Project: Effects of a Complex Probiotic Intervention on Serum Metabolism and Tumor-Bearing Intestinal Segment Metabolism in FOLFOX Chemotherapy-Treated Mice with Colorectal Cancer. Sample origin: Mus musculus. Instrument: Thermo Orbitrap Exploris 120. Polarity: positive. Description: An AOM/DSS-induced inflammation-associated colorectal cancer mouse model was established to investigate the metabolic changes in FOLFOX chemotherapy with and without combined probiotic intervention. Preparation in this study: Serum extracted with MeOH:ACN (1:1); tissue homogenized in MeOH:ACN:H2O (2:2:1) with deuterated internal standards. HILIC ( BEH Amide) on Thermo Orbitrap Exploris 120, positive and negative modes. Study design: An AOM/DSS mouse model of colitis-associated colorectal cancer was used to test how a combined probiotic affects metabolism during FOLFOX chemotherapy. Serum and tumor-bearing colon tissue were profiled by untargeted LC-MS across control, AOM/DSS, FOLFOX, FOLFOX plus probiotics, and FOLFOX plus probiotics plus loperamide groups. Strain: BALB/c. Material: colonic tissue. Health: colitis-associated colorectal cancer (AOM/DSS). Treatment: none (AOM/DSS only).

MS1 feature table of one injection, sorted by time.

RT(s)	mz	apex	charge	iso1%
275	754.178	2.3e5	-	-
275	651.115	2.2e5	-	-
275	208.118	1.8e5	-	-
275	392.114	1.2e5	-	-
275	601.335	1.2e5	-	-
275	764.409	1.1e5	-	-
276	463.588	3.1e5	3	55
276	325.092	2.9e5	-	-
276	337.143	2.0e5	-	-
277	347.074	5.0e5	-	-
277	929.989	2.8e5	-	-
277	412.248	2.4e5	-	-
277	299.970	1.4e5	-	-
277	174.112	1.0e5	-	-
277	750.045	1.0e5	3	143
278	394.087	4.5e5	-	-
278	98.985	2.7e5	-	-
278	304.098	2.5e5	-	-
278	443.965	2.4e5	-	-
278	227.223	1.2e5	-	-
278	379.973	1.1e5	-	-
278	524.310	1.1e5	-	-
278	796.225	1.0e5	-	-
278	465.026	1.0e5	-	-
278	286.087	1.7e6	1	11
278	340.028	1.7e6	1	13
278	185.071	1.5e6	-	-
278	222.029	1.2e6	1	7
278	342.016	7.2e5	-	-
278	304.032	4.8e5	-	-
278	86.096	4.1e5	-	-
278	125.000	3.7e5	-	-
278	352.064	3.4e5	-	-
278	487.098	2.7e5	-	-
278	366.053	2.6e5	-	-
278	499.974	2.0e5	-	-
278	334.053	2.0e5	-	-
278	389.121	1.9e5	-	-
278	618.688	1.6e5	-	-
278	602.678	1.4e5	-	-
